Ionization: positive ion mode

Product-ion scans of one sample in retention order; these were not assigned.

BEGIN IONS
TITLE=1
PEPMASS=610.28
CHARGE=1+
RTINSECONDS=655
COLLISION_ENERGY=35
174.27 3
192.15 1
195.14 14
196.22 2
224.21 3
236.16 8
336.21 2
348.26 2
353.20 1
365.26 10
366.19 4
368.18 11
369.30 3
380.21 1
397.30 100
398.34 21
404.28 2
413.28 2
434.15 2
436.12 14
437.33 3
448.19 99
449.30 23
560.34 1
577.27 23
578.37 10
591.23 2
592.25 3
END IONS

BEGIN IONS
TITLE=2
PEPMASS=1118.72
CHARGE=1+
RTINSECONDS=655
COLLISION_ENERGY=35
666.16 44
1018.28 100
1091.69 34
END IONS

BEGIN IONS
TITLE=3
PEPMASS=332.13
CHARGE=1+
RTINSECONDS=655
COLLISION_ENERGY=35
108.18 2
136.17 2
152.11 7
170.11 8
314.09 100
END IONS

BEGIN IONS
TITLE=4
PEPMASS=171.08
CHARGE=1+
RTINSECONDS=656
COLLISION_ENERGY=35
72.14 13
83.27 2
89.10 100
107.18 1
109.16 1
111.07 1
115.09 1
125.12 4
128.22 1
129.14 3
130.09 8
135.24 4
139.09 11
143.18 4
150.35 2
153.17 79
154.19 3
END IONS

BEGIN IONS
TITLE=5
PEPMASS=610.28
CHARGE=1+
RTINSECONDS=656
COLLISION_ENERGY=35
174.13 3
192.17 2
195.05 14
196.12 2
224.21 2
236.07 9
334.32 1
336.12 1
348.19 2
365.24 11
366.20 6
368.21 9
369.23 3
380.39 1
397.24 99
398.23 29
404.17 2
413.32 2
434.12 3
436.10 17
437.27 3
448.23 100
449.29 29
577.24 24
578.28 9
591.24 2
592.34 5
593.36 1
END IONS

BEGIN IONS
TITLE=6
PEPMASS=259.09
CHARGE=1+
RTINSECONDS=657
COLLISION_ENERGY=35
84.18 1
130.04 100
END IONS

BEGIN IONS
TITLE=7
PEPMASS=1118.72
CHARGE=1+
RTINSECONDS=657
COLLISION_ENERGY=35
1090.96 100
END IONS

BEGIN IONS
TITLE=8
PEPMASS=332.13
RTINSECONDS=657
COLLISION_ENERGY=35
108.20 2
136.11 2
152.14 8
170.13 8
314.16 100
END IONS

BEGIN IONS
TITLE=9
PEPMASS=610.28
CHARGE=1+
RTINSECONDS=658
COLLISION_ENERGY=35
174.25 2
192.20 1
195.10 16
196.22 1
224.29 2
236.26 6
336.23 1
353.27 1
365.22 11
366.28 4
368.24 9
369.31 3
380.26 1
397.24 97
398.23 25
404.18 2
434.12 3
435.64 2
436.25 10
437.27 3
448.23 100
449.26 24
560.30 1
577.26 19
578.31 10
591.21 2
592.27 3
593.31 1
END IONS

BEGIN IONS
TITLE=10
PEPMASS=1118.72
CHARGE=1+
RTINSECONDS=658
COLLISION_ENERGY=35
682.12 92
1008.45 100
END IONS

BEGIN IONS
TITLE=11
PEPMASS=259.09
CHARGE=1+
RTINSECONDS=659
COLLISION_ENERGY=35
84.16 2
130.09 100
END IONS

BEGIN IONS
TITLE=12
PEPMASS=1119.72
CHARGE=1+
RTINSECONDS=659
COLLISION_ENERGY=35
1083.30 100
END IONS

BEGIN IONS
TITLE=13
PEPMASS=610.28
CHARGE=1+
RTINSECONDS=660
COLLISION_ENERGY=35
174.22 2
192.25 2
195.13 15
196.13 1
224.12 2
236.15 8
336.20 2
337.24 1
348.33 2
354.37 1
365.22 13
366.20 5
368.17 10
369.24 3
380.04 2
397.27 100
398.30 24
404.18 2
413.24 2
434.12 3
436.11 14
437.17 3
448.18 97
449.18 24
577.27 24
578.35 10
591.32 2
592.19 3
END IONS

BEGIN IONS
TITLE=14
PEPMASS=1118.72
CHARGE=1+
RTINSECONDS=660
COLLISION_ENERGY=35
680.08 29
908.68 18
1077.52 100
END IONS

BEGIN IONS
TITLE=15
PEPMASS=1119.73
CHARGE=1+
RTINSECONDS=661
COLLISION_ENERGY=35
588.57 79
725.56 46
796.54 100
877.52 59
1028.51 38
1074.16 65
END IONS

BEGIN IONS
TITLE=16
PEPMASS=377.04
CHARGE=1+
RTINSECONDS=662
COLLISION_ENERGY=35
307.99 31
309.06 100
END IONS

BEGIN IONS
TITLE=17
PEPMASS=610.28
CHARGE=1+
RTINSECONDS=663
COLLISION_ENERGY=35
174.22 3
192.12 2
195.14 16
196.22 1
224.26 2
236.14 8
336.29 2
337.20 2
348.30 2
365.27 13
366.31 4
368.25 12
369.29 2
380.23 2
397.26 100
398.28 23
404.25 1
413.26 2
434.19 2
436.13 14
437.23 3
448.25 98
449.28 24
560.34 1
577.27 20
578.39 10
591.26 3
592.27 4
END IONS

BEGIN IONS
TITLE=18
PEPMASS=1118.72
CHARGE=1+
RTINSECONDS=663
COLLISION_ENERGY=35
667.66 53
989.69 41
1043.88 100
END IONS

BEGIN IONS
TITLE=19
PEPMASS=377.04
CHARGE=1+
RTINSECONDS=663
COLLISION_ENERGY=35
308.02 31
308.99 100
END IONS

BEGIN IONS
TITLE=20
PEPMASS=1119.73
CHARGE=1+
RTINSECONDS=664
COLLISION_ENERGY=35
877.47 100
END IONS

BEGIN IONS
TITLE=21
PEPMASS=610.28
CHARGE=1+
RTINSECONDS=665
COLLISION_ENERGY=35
174.18 2
192.19 2
195.09 14
196.03 2
224.27 2
236.14 6
237.13 1
336.29 2
337.29 2
348.22 1
354.36 1
365.22 11
366.22 5
368.18 12
369.31 3
397.23 100
398.26 36
413.38 2
434.24 3
436.17 15
437.20 3
448.23 99
449.21 32
577.29 23
578.30 12
591.23 2
592.29 4
593.40 2
END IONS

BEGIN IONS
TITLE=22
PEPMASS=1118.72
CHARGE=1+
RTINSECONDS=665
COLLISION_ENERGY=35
665.18 26
914.78 52
927.15 35
1095.87 100
END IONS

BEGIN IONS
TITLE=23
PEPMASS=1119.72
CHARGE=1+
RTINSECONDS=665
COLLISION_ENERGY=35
1102.02 100
END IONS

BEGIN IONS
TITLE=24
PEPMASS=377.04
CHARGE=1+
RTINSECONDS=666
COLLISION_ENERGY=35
307.97 33
308.96 100
END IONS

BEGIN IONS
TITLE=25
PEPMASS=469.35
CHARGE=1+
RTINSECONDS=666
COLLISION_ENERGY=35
177.04 8
199.05 12
288.17 9
324.04 6
335.21 7
338.17 16
340.09 41
341.17 23
357.15 12
376.10 3
383.94 6
386.05 6
423.06 5
425.03 11
427.96 9
432.69 6
450.98 100
452.31 23
END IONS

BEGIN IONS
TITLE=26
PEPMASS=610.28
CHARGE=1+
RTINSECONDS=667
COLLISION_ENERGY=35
174.24 2
192.19 2
195.11 15
196.19 3
224.08 2
236.21 6
237.16 2
336.20 2
337.25 2
348.04 2
365.24 12
366.29 5
368.23 12
369.23 3
380.20 3
397.27 91
398.28 34
434.22 3
436.09 14
437.10 5
448.18 100
449.19 32
560.15 2
577.28 21
578.29 12
591.24 2
592.28 3
593.25 1
END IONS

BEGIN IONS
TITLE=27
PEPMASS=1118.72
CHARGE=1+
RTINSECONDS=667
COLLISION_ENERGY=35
667.14 64
681.06 100
END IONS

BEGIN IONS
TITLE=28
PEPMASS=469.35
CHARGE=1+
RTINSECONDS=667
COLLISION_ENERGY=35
235.25 6
267.68 26
276.85 5
307.32 35
320.94 7
334.97 23
339.04 5
339.98 28
352.22 13
353.18 3
357.39 11
359.18 32
375.06 5
377.05 3
380.02 7
387.93 3
393.76 14
410.21 5
415.99 8
433.00 11
441.85 16
450.85 100
451.88 16
452.49 5
END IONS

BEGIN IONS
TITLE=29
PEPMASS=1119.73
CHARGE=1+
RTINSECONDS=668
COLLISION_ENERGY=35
1101.91 100
END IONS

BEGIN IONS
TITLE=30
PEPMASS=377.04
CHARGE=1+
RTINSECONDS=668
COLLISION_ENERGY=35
307.98 29
308.97 100
END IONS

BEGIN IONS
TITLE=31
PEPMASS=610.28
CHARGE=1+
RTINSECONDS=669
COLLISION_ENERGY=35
174.22 2
192.12 2
195.14 18
196.24 2
224.30 2
236.20 8
336.21 2
337.23 2
348.23 2
365.22 14
366.32 5
368.19 10
369.27 4
380.32 2
397.22 99
398.23 34
404.31 1
413.22 2
434.14 4
435.65 3
436.27 13
437.32 4
448.22 100
449.23 28
577.25 20
578.25 12
591.34 2
592.25 4
END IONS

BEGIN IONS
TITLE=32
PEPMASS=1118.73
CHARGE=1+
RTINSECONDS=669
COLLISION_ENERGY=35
487.10 100
END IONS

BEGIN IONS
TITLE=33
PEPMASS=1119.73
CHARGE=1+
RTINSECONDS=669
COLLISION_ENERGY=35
829.44 100
END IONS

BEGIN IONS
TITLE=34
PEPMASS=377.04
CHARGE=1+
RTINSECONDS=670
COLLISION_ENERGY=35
308.13 36
309.03 100
END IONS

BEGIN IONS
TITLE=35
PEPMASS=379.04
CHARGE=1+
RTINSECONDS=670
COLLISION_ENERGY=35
310.08 40
310.99 100
END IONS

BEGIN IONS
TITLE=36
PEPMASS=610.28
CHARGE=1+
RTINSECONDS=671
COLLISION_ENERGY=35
174.20 3
192.18 2
195.09 14
196.15 2
224.17 2
236.15 7
242.20 1
336.18 2
337.29 1
348.22 1
365.29 10
366.33 4
368.17 11
369.31 2
380.23 1
397.28 100
398.38 24
413.25 2
434.30 2
436.06 14
437.26 3
448.24 93
449.20 22
560.33 2
577.32 21
578.36 8
591.25 2
592.22 3
END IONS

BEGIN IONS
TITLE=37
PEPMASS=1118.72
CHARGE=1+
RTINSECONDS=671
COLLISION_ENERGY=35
666.39 100
END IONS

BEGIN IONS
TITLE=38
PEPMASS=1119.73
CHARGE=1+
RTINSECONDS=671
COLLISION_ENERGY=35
1008.89 33
1088.13 100
END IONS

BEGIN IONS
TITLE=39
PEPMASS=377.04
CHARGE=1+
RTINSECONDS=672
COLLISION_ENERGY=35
307.98 32
308.98 100
END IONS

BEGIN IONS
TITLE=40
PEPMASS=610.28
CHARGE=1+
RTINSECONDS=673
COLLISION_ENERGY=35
174.16 3
192.24 2
195.10 15
196.21 2
224.21 2
236.28 8
336.20 2
337.23 2
348.35 2
365.24 11
366.24 4
368.19 11
369.24 3
380.34 2
397.24 100
398.25 25
404.23 1
413.26 2
434.19 3
435.55 2
436.20 12
437.18 3
448.21 100
449.33 24
577.27 23
578.23 8
591.39 2
592.27 3
END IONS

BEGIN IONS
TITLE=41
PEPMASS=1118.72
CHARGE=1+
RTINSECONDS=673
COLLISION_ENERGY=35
395.03 56
486.16 61
992.45 23
1086.91 53
1100.97 100
END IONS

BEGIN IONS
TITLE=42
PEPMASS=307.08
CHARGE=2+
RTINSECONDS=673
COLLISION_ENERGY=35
130.07 95
131.13 4
177.06 3
179.13 4
201.88 1
231.04 1
235.25 1
242.73 38
243.98 2
247.02 2
260.54 2
266.01 3
269.55 34
270.25 5
275.63 52
298.53 82
299.17 13
355.04 100
356.04 9
381.13 5
382.11 1
409.15 14
410.06 2
466.10 2
484.15 63
485.23 11
538.11 14
539.03 4
END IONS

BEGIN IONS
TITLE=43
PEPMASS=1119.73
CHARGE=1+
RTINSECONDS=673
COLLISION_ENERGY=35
848.70 100
1062.17 58
END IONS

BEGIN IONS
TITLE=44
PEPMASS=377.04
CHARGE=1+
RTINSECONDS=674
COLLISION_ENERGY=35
308.12 38
309.03 100
END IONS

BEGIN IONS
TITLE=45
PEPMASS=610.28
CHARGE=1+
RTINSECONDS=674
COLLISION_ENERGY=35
174.11 2
192.18 2
195.13 15
196.14 2
224.19 3
236.25 8
237.21 1
336.21 2
337.23 2
348.13 2
365.23 13
366.23 5
368.15 11
369.19 3
397.26 100
398.29 27
404.09 2
413.22 2
434.22 3
436.14 14
437.16 3
448.23 100
449.20 26
560.28 1
577.29 25
578.26 10
591.30 3
592.29 3
END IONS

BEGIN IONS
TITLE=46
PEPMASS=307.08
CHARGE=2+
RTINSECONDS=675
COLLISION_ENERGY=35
130.11 95
131.25 3
162.03 3
179.18 1
209.20 1
231.13 2
242.56 27
243.26 7
245.13 1
246.61 3
260.65 2
269.67 39
275.63 52
280.12 2
298.54 86
299.14 12
336.96 1
355.10 100
356.09 10
381.08 8
409.09 14
410.16 3
466.18 4
484.06 62
485.10 6
520.15 1
538.13 18
539.24 2
END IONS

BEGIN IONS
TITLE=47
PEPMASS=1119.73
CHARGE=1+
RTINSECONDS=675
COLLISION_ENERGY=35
667.31 100
877.20 95
1005.58 87
1091.75 52
END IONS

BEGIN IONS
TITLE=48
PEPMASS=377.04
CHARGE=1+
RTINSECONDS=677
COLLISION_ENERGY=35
308.00 33
308.98 100
END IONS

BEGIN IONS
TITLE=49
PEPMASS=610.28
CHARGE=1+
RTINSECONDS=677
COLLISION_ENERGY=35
174.12 2
192.19 2
195.06 16
196.21 1
224.20 2
236.15 8
237.28 2
336.26 2
348.26 2
354.29 1
365.18 13
366.17 5
368.16 12
369.32 2
380.22 2
397.22 100
398.23 27
404.31 1
434.14 2
436.15 15
437.28 2
448.23 96
449.33 27
560.24 1
577.32 24
578.36 11
591.28 2
592.35 3
END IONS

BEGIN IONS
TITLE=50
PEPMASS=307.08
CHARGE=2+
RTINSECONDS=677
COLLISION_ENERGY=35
130.06 88
131.12 2
162.12 2
177.10 1
178.99 2
199.35 1
211.05 2
231.21 3
234.21 1
242.72 37
243.83 1
246.38 2
261.13 3
265.72 1
269.52 28
270.20 4
275.66 62
290.19 3
298.69 91
355.08 100
356.06 10
381.01 9
409.17 12
484.08 60
485.15 8
538.15 17
539.21 4
END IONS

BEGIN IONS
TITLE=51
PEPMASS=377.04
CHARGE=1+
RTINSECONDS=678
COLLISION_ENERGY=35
307.97 30
308.95 100
END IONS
